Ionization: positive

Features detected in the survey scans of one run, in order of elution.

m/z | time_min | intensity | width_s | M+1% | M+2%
245.885 | 14.29 | 3.0e1 | 14 | - | -
411.365 | 14.29 | 2.9e1 | 18 | - | -
445.317 | 14.30 | 3.3e1 | 5 | - | -
541.433 | 14.30 | 3.0e1 | 6 | - | -
407.335 | 14.30 | 2.9e1 | 6 | - | -
158.967 | 14.30 | 2.8e1 | 8 | - | -
482.407 | 14.31 | 9.8e1 | 5 | - | -
422.372 | 14.31 | 4.1e1 | 8 | - | -
408.363 | 14.32 | 6.1e1 | 31 | - | -
410.350 | 14.32 | 5.8e1 | 4 | - | -
659.519 | 14.32 | 5.1e1 | 8 | - | -
490.428 | 14.32 | 4.9e1 | 8 | - | -
419.348 | 14.32 | 4.4e1 | 5 | - | -
284.915 | 14.32 | 4.3e1 | 2 | - | -
473.372 | 14.32 | 3.5e1 | 7 | - | -
426.405 | 14.32 | 3.2e1 | 3 | - | -
165.990 | 14.32 | 3.1e1 | 8 | - | -
535.495 | 14.32 | 2.9e1 | 5 | - | -
223.990 | 14.32 | 6.3e1 | 18 | - | -
790.582 | 14.32 | 4.2e1 | 4 | - | -
477.422 | 14.32 | 4.1e1 | 8 | - | -
379.306 | 14.32 | 3.7e1 | 11 | - | -
448.384 | 14.32 | 3.0e1 | 4 | - | -
340.353 | 14.32 | 2.9e1 | 9 | - | -
526.437 | 14.33 | 1.2e2 | 7 | - | -
571.469 | 14.33 | 5.9e1 | 7 | - | -
572.442 | 14.33 | 4.9e1 | 9 | - | -
401.282 | 14.33 | 3.1e1 | 5 | - | -
528.421 | 14.34 | 6.8e1 | 3 | - | -
366.316 | 14.34 | 3.7e1 | 3 | - | -
171.983 | 14.34 | 3.3e1 | 4 | - | -
553.433 | 14.34 | 2.8e1 | 5 | - | -
490.437 | 14.35 | 3.8e1 | 4 | - | -
149.954 | 14.36 | 1.2e2 | 92 | - | -
504.444 | 14.36 | 3.2e1 | 3 | - | -
421.354 | 14.37 | 4.4e1 | 8 | - | -
465.408 | 14.38 | 6.7e1 | 8 | - | -
454.377 | 14.38 | 5.3e1 | 7 | - | -
190.979 | 14.38 | 3.1e1 | 5 | - | -
556.437 | 14.38 | 3.7e1 | 5 | - | -
426.417 | 14.38 | 3.3e1 | 4 | - | -
466.424 | 14.39 | 7.1e1 | 12 | - | -
436.395 | 14.39 | 4.0e1 | 7 | - | -
491.436 | 14.39 | 3.3e1 | 4 | - | -
548.502 | 14.39 | 3.2e1 | 10 | - | -
439.397 | 14.40 | 4.0e1 | 8 | - | -
552.534 | 14.40 | 3.4e1 | 4 | - | -
452.409 | 14.41 | 9.8e1 | 32 | - | -
377.326 | 14.41 | 4.3e1 | 33 | - | -
597.480 | 14.41 | 3.6e1 | 6 | - | -
515.426 | 14.41 | 3.3e1 | 7 | - | -
472.381 | 14.41 | 3.0e1 | 5 | - | -
790.595 | 14.42 | 4.2e1 | 17 | - | -
174.962 | 14.42 | 3.9e1 | 13 | - | -
423.362 | 14.42 | 3.5e1 | 4 | - | -
481.444 | 14.42 | 3.4e1 | 10 | - | -
357.266 | 14.42 | 3.3e1 | 3 | - | -
510.419 | 14.42 | 2.8e1 | 3 | - | -
487.375 | 14.43 | 5.7e1 | 13 | - | -
584.475 | 14.43 | 4.6e1 | 16 | - | -
427.381 | 14.43 | 4.2e1 | 4 | - | -
672.524 | 14.43 | 3.5e1 | 6 | - | -
450.400 | 14.43 | 4.0e1 | 6 | - | -
407.332 | 14.43 | 3.0e1 | 8 | - | -
529.446 | 14.44 | 8.2e1 | 22 | - | -
482.413 | 14.45 | 1.0e2 | 8 | - | -
465.401 | 14.45 | 6.3e1 | 3 | - | -
527.433 | 14.45 | 5.7e1 | 9 | - | -
284.915 | 14.45 | 3.7e1 | 2 | - | -
180.954 | 14.45 | 3.4e1 | 13 | - | -
190.979 | 14.45 | 3.2e1 | 12 | - | -
659.519 | 14.46 | 4.7e1 | 5 | - | -
628.509 | 14.46 | 3.6e1 | 9 | - | -
144.986 | 14.46 | 3.1e1 | 7 | - | -
576.547 | 14.46 | 3.0e1 | 4 | - | -
421.351 | 14.47 | 5.5e1 | 15 | - | -
443.336 | 14.47 | 4.9e1 | 2 | - | -
463.401 | 14.47 | 4.0e1 | 12 | - | -
423.357 | 14.47 | 3.7e1 | 3 | - | -
428.410 | 14.47 | 3.7e1 | 10 | - | -
562.520 | 14.47 | 3.4e1 | 10 | - | -
563.520 | 14.47 | 3.2e1 | 12 | - | -
508.475 | 14.47 | 3.1e1 | 5 | - | -
496.423 | 14.48 | 6.5e1 | 16 | - | -
498.404 | 14.48 | 5.6e1 | 10 | - | -
335.275 | 14.48 | 5.0e1 | 6 | - | -
616.477 | 14.48 | 4.9e1 | 11 | - | -
462.405 | 14.48 | 3.9e1 | 5 | - | -
379.311 | 14.48 | 3.8e1 | 7 | - | -
469.445 | 14.48 | 3.2e1 | 7 | - | -
410.352 | 14.49 | 5.6e1 | 9 | - | -
450.407 | 14.49 | 4.9e1 | 8 | - | -
435.367 | 14.49 | 3.4e1 | 7 | - | -
522.492 | 14.49 | 3.2e1 | 8 | - | -
494.465 | 14.49 | 3.8e1 | 7 | - | -
500.417 | 14.49 | 2.9e1 | 10 | - | -
528.425 | 14.50 | 7.7e1 | 5 | - | -
477.421 | 14.50 | 5.0e1 | 9 | - | -
606.583 | 14.50 | 3.0e1 | 7 | - | -
571.467 | 14.51 | 5.0e1 | 6 | - | -
445.337 | 14.51 | 4.6e1 | 7 | - | -
396.335 | 14.51 | 4.5e1 | 8 | - | -
499.396 | 14.51 | 4.3e1 | 4 | - | -
480.444 | 14.51 | 4.3e1 | 18 | - | -
422.364 | 14.51 | 3.9e1 | 3 | - | -
473.377 | 14.51 | 3.4e1 | 6 | - | -
598.497 | 14.51 | 3.1e1 | 6 | - | -
556.453 | 14.52 | 4.4e1 | 3 | - | -
149.025 | 14.52 | 3.9e1 | 13 | - | -
139.926 | 14.52 | 3.3e1 | 34 | - | -
335.279 | 14.53 | 4.7e1 | 10 | - | -
493.444 | 14.53 | 4.2e1 | 10 | - | -
462.399 | 14.53 | 4.1e1 | 6 | - | -
142.992 | 14.53 | 3.7e1 | 11 | - | -
516.445 | 14.53 | 3.1e1 | 8 | - | -
747.567 | 14.53 | 3.0e1 | 14 | - | -
550.535 | 14.53 | 3.0e1 | 3 | - | -
450.400 | 14.54 | 4.8e1 | 5 | - | -
367.192 | 14.54 | 4.7e1 | 10 | - | -
584.490 | 14.54 | 4.0e1 | 4 | - | -
442.438 | 14.54 | 3.0e1 | 4 | - | -
499.404 | 14.54 | 2.9e1 | 4 | - | -
527.431 | 14.54 | 5.4e1 | 6 | - | -
659.533 | 14.54 | 4.4e1 | 6 | - | -
394.354 | 14.54 | 2.9e1 | 2 | - | -
504.449 | 14.56 | 4.7e1 | 8 | - | -
503.433 | 14.56 | 4.7e1 | 6 | - | -
557.458 | 14.56 | 3.2e1 | 4 | - | -
564.550 | 14.56 | 2.8e1 | 5 | - | -
464.421 | 14.57 | 6.5e1 | 39 | - | -
498.397 | 14.57 | 4.8e1 | 6 | - | -
145.957 | 14.57 | 4.7e1 | 19 | - | -
527.441 | 14.58 | 4.3e1 | 5 | - | -
474.405 | 14.58 | 3.2e1 | 5 | - | -
428.406 | 14.58 | 3.1e1 | 5 | - | -
420.355 | 14.58 | 2.9e1 | 5 | - | -
466.428 | 14.59 | 8.5e1 | 16 | - | -
453.406 | 14.59 | 5.5e1 | 6 | - | -
367.188 | 14.59 | 4.9e1 | 4 | - | -
519.461 | 14.59 | 3.9e1 | 10 | - | -
429.319 | 14.59 | 3.3e1 | 11 | - | -
409.354 | 14.59 | 3.0e1 | 3 | - | -
476.422 | 14.60 | 6.8e1 | 12 | - | -
493.442 | 14.60 | 5.4e1 | 3 | - | -
507.465 | 14.60 | 4.2e1 | 9 | - | -
502.435 | 14.60 | 3.9e1 | 4 | - | -
501.417 | 14.60 | 3.4e1 | 6 | - | -
597.483 | 14.60 | 2.9e1 | 3 | - | -
490.434 | 14.60 | 5.7e1 | 13 | - | -
615.490 | 14.60 | 4.8e1 | 6 | - | -
284.913 | 14.60 | 4.5e1 | 5 | - | -
449.376 | 14.60 | 4.4e1 | 5 | - | -
145.954 | 14.60 | 3.4e1 | 5 | - | -
602.556 | 14.60 | 3.0e1 | 4 | - | -
572.450 | 14.61 | 6.4e1 | 8 | - | -
174.961 | 14.61 | 4.1e1 | 9 | - | -
513.429 | 14.61 | 3.9e1 | 4 | - | -
536.491 | 14.61 | 3.9e1 | 4 | - | -
514.442 | 14.61 | 3.6e1 | 6 | - | -
142.988 | 14.61 | 3.0e1 | 3 | - | -
357.266 | 14.61 | 2.9e1 | 5 | - | -
256.265 | 14.62 | 1.6e2 | 5 | - | -
482.413 | 14.62 | 9.1e1 | 8 | - | -
461.380 | 14.62 | 3.7e1 | 8 | - | -
594.576 | 14.62 | 3.6e1 | 4 | - | -
408.364 | 14.63 | 5.6e1 | 16 | - | -
451.393 | 14.63 | 4.5e1 | 6 | - | -
531.469 | 14.63 | 4.1e1 | 4 | - | -
394.342 | 14.63 | 2.9e1 | 8 | - | -
588.542 | 14.63 | 2.8e1 | 5 | - | -
503.422 | 14.64 | 5.0e1 | 3 | - | -
497.445 | 14.64 | 4.2e1 | 5 | - | -
480.450 | 14.65 | 7.5e1 | 12 | - | -
504.455 | 14.65 | 4.4e1 | 5 | - | -
426.398 | 14.65 | 4.2e1 | 5 | - | -
562.529 | 14.65 | 3.6e1 | 6 | - | -
380.326 | 14.65 | 3.4e1 | 2 | - | -
514.432 | 14.65 | 3.1e1 | 10 | - | -
141.985 | 14.65 | 8.4e1 | 24 | - | -
379.309 | 14.65 | 3.9e1 | 5 | - | -
223.987 | 14.66 | 5.2e1 | 8 | - | -
450.402 | 14.66 | 5.1e1 | 9 | - | -
401.283 | 14.66 | 4.2e1 | 3 | - | -
551.515 | 14.66 | 3.6e1 | 3 | - | -
174.958 | 14.66 | 3.1e1 | 9 | - | -
608.597 | 14.66 | 3.1e1 | 4 | - | -
644.509 | 14.66 | 3.0e1 | 3 | - | -
407.334 | 14.66 | 2.8e1 | 2 | - | -
423.348 | 14.67 | 6.4e1 | 6 | - | -
477.420 | 14.67 | 5.7e1 | 8 | - | -
561.505 | 14.67 | 3.1e1 | 5 | - | -
424.370 | 14.68 | 6.7e1 | 6 | - | -
746.573 | 14.68 | 4.3e1 | 3 | - | -
546.489 | 14.68 | 3.6e1 | 6 | - | -
436.379 | 14.68 | 3.5e1 | 4 | - | -
377.330 | 14.68 | 3.0e1 | 11 | - | -
465.411 | 14.69 | 6.9e1 | 5 | - | -
492.447 | 14.69 | 6.9e1 | 15 | - | -
512.412 | 14.69 | 5.8e1 | 11 | - | -
506.469 | 14.69 | 5.8e1 | 11 | - | -
